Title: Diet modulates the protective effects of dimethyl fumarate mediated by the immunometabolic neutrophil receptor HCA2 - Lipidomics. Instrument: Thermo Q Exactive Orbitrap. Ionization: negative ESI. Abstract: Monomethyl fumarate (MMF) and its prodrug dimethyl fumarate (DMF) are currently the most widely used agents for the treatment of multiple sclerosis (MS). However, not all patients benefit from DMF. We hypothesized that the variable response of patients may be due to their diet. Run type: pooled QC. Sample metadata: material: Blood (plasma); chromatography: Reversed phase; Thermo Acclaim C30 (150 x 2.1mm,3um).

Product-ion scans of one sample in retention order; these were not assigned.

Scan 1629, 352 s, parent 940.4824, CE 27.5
91.9730 (36), 216.8749 (11), 736.5217 (100), 895.7625 (12), 910.7968 (12)

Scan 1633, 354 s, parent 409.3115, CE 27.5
54.0750 (1), 61.9230 (1), 91.9726 (3), 91.9790 (2), 104.9572 (1), 196.2440 (1), 214.9358 (1), 253.8715 (1), 395.9353 (1), 409.3114 (100)

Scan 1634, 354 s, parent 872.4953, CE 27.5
91.9745 (100), 199.1385 (29), 256.9072 (37), 511.2322 (35), 736.5143 (68)

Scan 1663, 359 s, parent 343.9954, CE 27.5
82.9163 (13), 91.9766 (20), 103.9215 (16), 256.0156 (46), 300.0049 (100), 343.9954 (56)

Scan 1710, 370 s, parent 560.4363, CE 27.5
91.9733 (6), 91.9786 (3), 103.0598 (2), 200.0823 (2), 293.1560 (2), 363.7353 (2), 560.4355 (100)

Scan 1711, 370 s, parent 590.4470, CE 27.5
56.9268 (4), 69.0536 (4), 91.9730 (14), 91.9790 (7), 108.9156 (4), 125.1565 (4), 133.9921 (5), 235.1105 (4), 368.1428 (4), 423.8216 (4), 590.4465 (100)

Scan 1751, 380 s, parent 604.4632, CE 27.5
83.1180 (2), 91.9752 (4), 128.1288 (2), 194.1289 (2), 220.2308 (2), 350.2391 (9), 604.4625 (100)

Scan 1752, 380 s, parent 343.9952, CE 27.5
89.0313 (14), 91.9735 (55), 158.9645 (20), 227.9849 (28), 256.0165 (45), 300.0056 (100), 343.9964 (83)

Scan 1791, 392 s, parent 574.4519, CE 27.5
63.8307 (5), 574.4516 (100)

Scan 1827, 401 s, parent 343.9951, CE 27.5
91.9720 (38), 91.9773 (41), 103.9219 (21), 245.9937 (25), 256.0153 (42), 300.0060 (100), 343.9947 (81)

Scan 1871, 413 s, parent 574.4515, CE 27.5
91.9726 (4), 91.9779 (6), 109.8457 (3), 185.1121 (3), 236.0422 (3), 574.4515 (100)

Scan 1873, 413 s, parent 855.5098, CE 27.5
91.9775 (23), 112.9872 (100), 120.1579 (6), 272.7883 (6), 446.5071 (6), 466.3018 (7), 550.4622 (9), 611.3862 (7)

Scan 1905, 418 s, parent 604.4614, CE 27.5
54.9744 (5), 60.9295 (6), 71.0541 (5), 91.0347 (6), 91.0407 (6), 91.9716 (8), 91.9768 (18), 347.2075 (6), 475.5652 (7), 604.4616 (100)

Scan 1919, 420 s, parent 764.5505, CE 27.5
84.9486 (1), 84.9543 (5), 91.9750 (2), 277.2179 (1), 279.2333 (3), 303.2315 (1), 764.5510 (100)

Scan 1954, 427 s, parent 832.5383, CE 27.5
91.9743 (60), 129.0489 (18), 131.8605 (17), 229.9262 (18), 230.1731 (21), 302.2896 (20), 377.4015 (24), 401.2917 (18), 496.3712 (20), 764.5565 (100)

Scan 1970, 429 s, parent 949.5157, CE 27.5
91.9727 (11), 91.9785 (9), 104.1437 (5), 112.9872 (100), 347.0667 (7), 409.7746 (6), 504.2476 (7), 598.5676 (7), 761.8679 (7), 937.9496 (9)

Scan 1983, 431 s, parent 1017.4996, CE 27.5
91.9772 (54), 112.9873 (100), 167.0128 (13), 180.9737 (17), 248.9611 (16), 397.3630 (12), 728.0131 (14), 874.2651 (15)

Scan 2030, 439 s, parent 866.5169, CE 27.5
91.9720 (25), 91.9775 (24), 112.9870 (100), 246.0022 (11), 347.3487 (11), 451.8894 (11), 581.3785 (12), 644.5057 (12), 705.2341 (12)

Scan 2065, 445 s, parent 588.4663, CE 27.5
65.3843 (1), 65.3881 (6), 91.9750 (2), 588.4673 (100)

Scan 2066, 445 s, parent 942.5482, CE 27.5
91.9766 (15), 112.9870 (100), 199.8547 (5), 313.7660 (4), 330.1545 (4), 370.9683 (5)

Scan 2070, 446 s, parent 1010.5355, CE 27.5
91.0139 (6), 91.9727 (12), 91.9782 (11), 112.9872 (100), 216.0350 (7), 447.7421 (8), 469.5355 (6), 522.5351 (6), 959.6465 (8)

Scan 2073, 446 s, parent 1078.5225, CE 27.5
91.9720 (11), 91.9782 (22), 112.9871 (100), 147.0234 (6), 180.9745 (10), 215.8162 (6), 349.3173 (8), 859.3601 (8)

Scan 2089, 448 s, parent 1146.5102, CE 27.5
91.9718 (26), 91.9769 (75), 108.1446 (20), 112.9872 (100), 253.1792 (20), 931.7685 (26)

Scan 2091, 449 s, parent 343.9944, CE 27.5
70.9082 (26), 91.9768 (42), 120.8396 (32), 167.8988 (36), 256.0159 (72), 300.0047 (100), 343.9944 (82)

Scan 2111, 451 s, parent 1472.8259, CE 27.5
158.0468 (37), 222.7914 (17), 280.7480 (21), 306.0841 (100), 350.9189 (19), 380.2174 (20), 429.9524 (20), 432.3291 (20), 1420.4170 (21), 1472.8124 (79)

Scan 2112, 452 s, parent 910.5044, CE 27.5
63.3690 (6), 80.4219 (7), 91.9745 (37), 101.5156 (6), 101.7680 (7), 102.5614 (7), 112.9872 (100), 194.5504 (8), 222.4014 (7), 249.7033 (7), 480.9097 (9)

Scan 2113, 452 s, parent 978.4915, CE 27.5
91.9733 (24), 112.9872 (100), 180.9745 (8), 467.1356 (7)

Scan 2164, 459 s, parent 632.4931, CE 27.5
70.8883 (6), 91.9743 (24), 268.2918 (6), 295.2697 (6), 364.2525 (14), 434.4611 (7), 457.8781 (7), 632.4947 (100)

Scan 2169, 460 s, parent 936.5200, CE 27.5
91.9727 (16), 91.9790 (10), 99.0176 (6), 99.9316 (5), 112.9872 (100), 220.7812 (6), 915.1882 (7)

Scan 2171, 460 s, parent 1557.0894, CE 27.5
120.3431 (12), 144.4482 (14), 253.2159 (19), 259.7169 (19), 279.2340 (100), 280.2357 (22), 1071.3461 (31)

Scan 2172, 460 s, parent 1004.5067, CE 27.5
91.9750 (35), 112.9872 (100), 183.7909 (7), 989.5964 (9)

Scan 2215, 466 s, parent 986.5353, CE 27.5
91.9710 (4), 91.9762 (16), 112.9872 (100), 222.0405 (4), 640.2534 (4), 702.6273 (4), 971.7129 (4)

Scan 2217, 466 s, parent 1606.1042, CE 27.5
115.6687 (7), 243.5078 (10), 253.2181 (22), 279.2331 (100), 280.2379 (16), 303.2339 (60), 361.8993 (11), 430.5696 (11), 583.7616 (15), 1559.4968 (17)

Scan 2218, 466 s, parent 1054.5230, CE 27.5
91.9719 (19), 91.9784 (23), 112.9871 (100), 180.9744 (11), 185.9229 (5), 236.1494 (5), 282.3021 (5), 292.7606 (5), 379.2767 (5)

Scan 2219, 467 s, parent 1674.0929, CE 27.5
140.4183 (46), 152.2650 (52), 205.5721 (62), 279.2313 (71), 313.3344 (70), 322.0674 (67), 769.5171 (92), 878.9169 (92), 1657.9618 (100)

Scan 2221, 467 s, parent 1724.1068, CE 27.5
140.4848 (42), 145.8698 (48), 150.1904 (61), 159.6111 (53), 192.2466 (55), 259.7327 (74), 274.8165 (66), 419.8279 (78), 1160.9596 (100)

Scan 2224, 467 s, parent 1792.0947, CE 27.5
126.3110 (46), 180.6243 (50), 424.2564 (83), 743.8792 (100)

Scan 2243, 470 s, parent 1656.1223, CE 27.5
135.0062 (17), 192.3304 (20), 218.7687 (24), 279.2331 (89), 303.2321 (100), 321.7502 (26), 520.0223 (31), 522.1094 (37), 608.8193 (36), 815.3215 (34), 1019.7613 (40), 1476.0168 (42)

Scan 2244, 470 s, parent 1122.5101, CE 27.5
91.9775 (55), 112.9870 (100), 160.8364 (14), 180.9730 (22), 560.9780 (17), 763.3214 (17), 785.5748 (18), 936.5692 (22)

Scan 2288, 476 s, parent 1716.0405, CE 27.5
137.4659 (16), 152.9982 (16), 160.4541 (18), 219.4859 (20), 228.8984 (20), 241.0125 (52), 255.2329 (25), 294.8048 (26), 439.9123 (26), 473.5936 (27), 598.1910 (34), 709.5722 (26), 857.5223 (100), 858.5045 (49)

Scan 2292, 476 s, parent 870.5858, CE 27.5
89.0250 (100), 91.9757 (88), 164.1366 (16), 279.2329 (48), 550.9224 (20)

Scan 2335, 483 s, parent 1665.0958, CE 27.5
198.1895 (13), 241.0125 (27), 281.2490 (42), 303.2328 (47), 303.3696 (15), 387.8633 (15), 417.2407 (21), 418.0067 (14), 562.4306 (15), 579.2941 (28), 686.3303 (15), 754.1275 (19), 883.5341 (100), 884.5455 (91)

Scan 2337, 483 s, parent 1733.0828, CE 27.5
162.9517 (10), 192.3822 (10), 198.0316 (13), 233.7728 (10), 241.0126 (17), 281.2487 (28), 293.2398 (13), 303.2348 (15), 407.8970 (15), 548.3057 (14), 582.5657 (16), 707.1735 (16), 859.7581 (16), 883.5359 (100)

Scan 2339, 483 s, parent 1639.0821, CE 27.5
145.4037 (27), 149.1004 (21), 157.9079 (23), 241.0116 (61), 255.2335 (64), 262.6001 (32), 619.7731 (36), 857.5146 (100), 883.5331 (77), 1370.4976 (44), 1436.6632 (46), 1459.1036 (51)

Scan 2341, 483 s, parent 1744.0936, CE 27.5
146.8725 (53), 160.6265 (60), 241.4807 (64), 279.2324 (89), 322.8819 (79), 1354.6676 (100), 1487.6689 (100)

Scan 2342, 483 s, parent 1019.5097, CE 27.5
86.9715 (13), 91.9727 (53), 91.9790 (26), 96.8864 (13), 198.1568 (15), 241.0126 (20), 281.2478 (39), 303.2323 (52), 499.3115 (16), 676.7003 (17), 883.5375 (100), 1002.4414 (21)

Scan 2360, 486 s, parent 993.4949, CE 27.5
73.9545 (20), 91.9762 (100), 146.9775 (22), 396.9652 (23), 508.8484 (26), 772.8864 (25)

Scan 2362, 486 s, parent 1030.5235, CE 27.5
91.9715 (13), 91.9778 (36), 112.9871 (100), 180.9743 (10), 218.8688 (6), 403.7554 (6), 662.6824 (6), 696.5728 (7)

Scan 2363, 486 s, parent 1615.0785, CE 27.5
139.3017 (9), 162.2526 (13), 171.6426 (10), 190.1734 (11), 204.6945 (13), 241.0120 (20), 279.2348 (17), 514.2938 (16), 553.2882 (20), 571.1151 (18), 583.9306 (17), 833.5201 (100)

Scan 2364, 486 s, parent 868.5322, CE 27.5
91.9776 (21), 112.9872 (100), 202.8371 (20), 247.0670 (17), 319.3389 (20), 321.8713 (20), 474.4966 (20), 511.8654 (19), 604.5415 (24)

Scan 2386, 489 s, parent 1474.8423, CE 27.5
115.8633 (8), 158.0470 (18), 218.0673 (13), 306.0837 (100), 1167.7568 (22), 1474.8466 (80)

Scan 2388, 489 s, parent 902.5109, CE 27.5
70.0093 (10), 79.9093 (10), 91.0201 (10), 91.9730 (42), 152.9971 (14), 241.0123 (24), 255.2333 (31), 256.2363 (16), 270.3131 (11), 279.2321 (31), 280.2347 (13), 304.2379 (15), 704.5274 (12), 834.5255 (100)

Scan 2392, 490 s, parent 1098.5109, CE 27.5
91.9723 (25), 91.9782 (23), 107.8483 (11), 112.9871 (100), 131.9970 (10), 149.8767 (13), 161.1015 (10), 182.7933 (11), 462.7607 (11), 483.3094 (13), 570.3609 (12), 868.4349 (12), 973.9215 (12), 1042.1434 (14)

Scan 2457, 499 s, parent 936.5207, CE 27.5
75.9013 (6), 83.8984 (5), 91.9771 (19), 112.1047 (5), 112.9872 (100), 209.7785 (5), 864.7576 (6), 933.9487 (7)

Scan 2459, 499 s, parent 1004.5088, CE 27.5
77.0193 (7), 91.9776 (23), 112.9873 (100), 313.2295 (7), 376.7953 (8), 935.5336 (11)

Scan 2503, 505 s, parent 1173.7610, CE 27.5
91.9717 (29), 91.9783 (42), 170.1670 (8), 180.1471 (11), 219.0357 (8), 230.0782 (8), 257.1555 (15), 284.8062 (8), 620.3136 (8), 781.8153 (9), 794.5355 (11), 1173.7557 (100)

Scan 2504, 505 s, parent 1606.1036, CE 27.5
122.5482 (32), 139.2164 (34), 181.7360 (31), 214.6053 (40), 227.6381 (35), 248.1053 (40), 255.2336 (83), 277.2177 (100), 284.9833 (40), 285.2174 (37), 327.2331 (67), 501.7090 (51), 575.0503 (45), 829.8375 (58)

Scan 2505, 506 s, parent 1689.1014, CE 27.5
150.7469 (30), 181.3956 (41), 194.8384 (33), 275.3038 (40), 377.3293 (38), 383.7651 (39), 427.1137 (48), 435.5622 (42), 678.7696 (48), 687.5406 (100), 1099.1237 (61), 1109.7241 (62), 1353.8094 (53), 1646.3934 (60)

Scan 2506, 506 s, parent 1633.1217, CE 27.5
153.1493 (28), 202.2202 (29), 231.7550 (32), 262.1394 (40), 277.2185 (52), 279.2332 (82), 327.2331 (100), 349.6345 (33), 487.9999 (40), 609.3906 (46), 790.5384 (54), 1038.8647 (48), 1108.3884 (50), 1258.6017 (51)

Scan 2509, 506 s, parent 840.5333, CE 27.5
71.1012 (14), 91.9714 (38), 91.9776 (56), 114.1017 (20), 168.0444 (19), 255.2331 (100), 283.2439 (49), 283.7675 (22), 297.1025 (17), 327.2332 (91), 352.4333 (22), 425.9153 (19), 431.3351 (18), 491.4941 (22)

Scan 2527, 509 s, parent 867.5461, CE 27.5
61.9882 (100), 91.9724 (25), 91.9783 (19), 158.9632 (11), 194.8433 (11), 377.2486 (12)

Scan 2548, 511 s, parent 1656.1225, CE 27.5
168.0443 (7), 224.0710 (5), 255.2089 (7), 255.2335 (75), 256.2354 (15), 283.2431 (40), 284.2468 (8), 327.2334 (100), 328.2363 (23), 480.3096 (19), 481.3116 (8), 790.5391 (33), 791.5425 (30), 1458.3890 (4)

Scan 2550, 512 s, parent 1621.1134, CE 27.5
112.9871 (55), 125.8855 (5), 132.5959 (6), 135.5506 (6), 172.0403 (7), 184.2340 (7), 210.5718 (7), 316.6789 (9), 451.4222 (9), 687.5463 (100), 739.1110 (9)

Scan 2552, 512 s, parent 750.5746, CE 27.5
78.9593 (3), 168.0442 (9), 224.0691 (2), 227.2023 (86), 255.2333 (100), 452.2769 (4), 480.3099 (2), 688.5500 (2), 690.5574 (17)

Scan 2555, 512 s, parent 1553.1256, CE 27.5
168.0440 (9), 255.2328 (4), 283.2429 (2), 327.2330 (6), 687.5455 (100), 790.5391 (3)

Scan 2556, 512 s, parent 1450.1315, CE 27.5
151.8512 (2), 168.0433 (12), 248.2153 (2), 379.0165 (2), 569.7643 (2), 687.5460 (100), 989.7634 (2), 1025.8990 (2)

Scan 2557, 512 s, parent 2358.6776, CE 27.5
168.0438 (8), 181.1786 (4), 226.7494 (4), 255.2343 (6), 262.9516 (4), 283.2429 (5), 327.2332 (12), 592.7095 (5), 687.5451 (100), 688.5483 (21), 790.5330 (12)

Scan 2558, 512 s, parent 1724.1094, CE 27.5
177.5436 (54), 202.5315 (54), 255.2332 (71), 327.2341 (83), 328.8151 (60), 439.9047 (81), 1054.1470 (79), 1112.7750 (88), 1138.2670 (82), 1164.2280 (89), 1433.2213 (100)

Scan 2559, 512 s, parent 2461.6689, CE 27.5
227.1006 (20), 255.2341 (67), 283.2437 (46), 327.2339 (100), 350.6253 (21), 451.0595 (21), 540.0361 (24), 541.8634 (26), 598.5023 (23), 613.1205 (24), 790.5416 (64), 1802.4271 (38), 1960.1768 (29), 2335.4512 (34)

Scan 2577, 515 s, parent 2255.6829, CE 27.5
168.4599 (9), 214.8138 (12), 241.8664 (12), 305.6757 (12), 336.6470 (16), 459.4433 (14), 542.6503 (14), 687.5471 (100), 851.9076 (18), 1032.2167 (17), 1211.6912 (18)

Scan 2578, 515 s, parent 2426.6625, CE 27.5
188.3273 (74), 414.7495 (87), 517.1936 (88), 850.2289 (90), 914.0190 (87), 1316.3352 (100)

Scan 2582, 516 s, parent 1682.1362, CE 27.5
168.0449 (13), 216.6678 (11), 255.2331 (41), 281.2487 (53), 282.2511 (16), 283.2433 (54), 327.2331 (100), 328.2357 (28), 393.8286 (12), 506.3251 (13), 527.7357 (13), 639.0803 (15), 816.5566 (20), 1045.6140 (18)

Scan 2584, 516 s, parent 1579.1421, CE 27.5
147.1514 (3), 166.5475 (4), 168.0444 (6), 182.5029 (4), 182.8235 (4), 293.7510 (4), 308.9775 (4), 449.5365 (5), 546.0213 (5), 596.1438 (5), 687.5466 (100)

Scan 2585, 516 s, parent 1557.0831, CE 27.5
141.4073 (20), 155.6385 (23), 159.6223 (21), 173.5708 (24), 182.9843 (25), 186.8521 (26), 227.2022 (64), 246.1204 (26), 255.2338 (100), 256.2359 (35), 263.9164 (26), 327.2354 (41), 406.6196 (29), 687.5436 (39)

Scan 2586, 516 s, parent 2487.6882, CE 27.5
202.7972 (57), 217.0237 (70), 255.2347 (78), 281.7490 (70), 327.2319 (89), 361.8759 (78), 385.5594 (68), 1276.4994 (100)

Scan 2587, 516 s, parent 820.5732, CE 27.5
59.0138 (29), 91.9737 (100), 96.9755 (22), 144.1724 (21), 159.8224 (24), 177.8608 (24), 255.2312 (47), 271.2286 (98), 281.2487 (65), 297.2439 (69), 522.7750 (23), 663.2296 (25)

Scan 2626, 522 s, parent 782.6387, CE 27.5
78.9594 (13), 168.0441 (48), 722.6174 (100)

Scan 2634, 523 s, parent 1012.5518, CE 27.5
75.9146 (12), 91.0868 (13), 91.9727 (19), 91.9779 (23), 112.9872 (100), 162.1404 (14), 205.1532 (14), 206.8506 (14), 224.9789 (15), 298.7112 (15), 538.0521 (17)

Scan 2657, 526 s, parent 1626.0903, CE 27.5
112.9869 (100), 132.2580 (15), 148.9871 (17), 213.5679 (23), 272.0548 (23), 303.2346 (31), 420.2780 (26), 510.2720 (31), 1068.8416 (32)

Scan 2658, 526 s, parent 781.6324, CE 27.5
58.0059 (7), 78.9597 (13), 91.9726 (21), 91.9787 (15), 168.0445 (51), 721.6125 (100)

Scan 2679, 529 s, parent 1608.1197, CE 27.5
168.0437 (2), 224.0696 (2), 255.2334 (37), 259.2428 (6), 303.2332 (100), 480.3092 (10), 766.5402 (35)

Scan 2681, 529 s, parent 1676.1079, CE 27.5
132.9123 (11), 145.1942 (13), 152.8996 (12), 161.6146 (16), 179.5873 (16), 199.2643 (19), 303.2321 (100), 356.5408 (20), 381.7751 (23), 423.4166 (18), 519.5330 (21), 653.1891 (25), 766.5414 (56)

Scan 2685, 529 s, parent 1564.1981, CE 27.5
168.0440 (11), 295.9391 (6), 303.2323 (9), 310.7578 (7), 335.9287 (6), 339.0908 (7), 369.5134 (6), 605.9856 (7), 645.1560 (7), 722.6152 (100), 725.5002 (7)

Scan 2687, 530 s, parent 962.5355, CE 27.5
91.9757 (100), 112.9870 (94), 135.8426 (17), 186.8642 (17), 207.0624 (17), 522.3295 (22)

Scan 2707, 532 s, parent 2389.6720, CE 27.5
224.0700 (2), 255.2333 (40), 256.2374 (2), 259.2440 (5), 303.2332 (100), 304.2361 (8), 480.3097 (12), 766.5397 (51), 767.5446 (9)

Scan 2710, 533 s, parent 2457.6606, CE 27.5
186.7019 (18), 188.3929 (21), 255.2328 (52), 296.1817 (19), 303.2331 (100), 363.0190 (22), 381.2587 (24), 655.7235 (31), 721.8705 (29), 1335.7164 (31)

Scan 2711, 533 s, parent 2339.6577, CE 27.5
253.2181 (48), 255.2331 (56), 275.8459 (10), 294.2331 (10), 303.2333 (100), 716.5255 (25), 766.5421 (43), 1203.8330 (16)

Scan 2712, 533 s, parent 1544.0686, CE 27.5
115.4819 (16), 144.0282 (21), 155.4805 (20), 165.4274 (21), 255.2336 (100), 283.2440 (54), 327.2339 (75), 328.2371 (32), 597.5320 (20), 762.5156 (23)

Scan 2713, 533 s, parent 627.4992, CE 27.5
91.9714 (12), 91.9776 (39), 204.9998 (6), 225.1804 (8), 274.8680 (6), 627.4999 (100)

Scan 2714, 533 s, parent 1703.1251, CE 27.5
138.4759 (34), 303.2314 (100), 305.8533 (55), 480.8117 (54), 496.7198 (52), 545.3705 (58), 565.3383 (57), 1289.7145 (69), 1468.3197 (65)

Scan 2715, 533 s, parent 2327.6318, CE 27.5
213.4603 (27), 223.4456 (30), 253.2280 (36), 255.2338 (63), 283.2450 (41), 314.8115 (37), 327.2359 (100), 328.2389 (42), 658.0559 (49), 709.3371 (44), 1026.4088 (47), 1178.4867 (48)
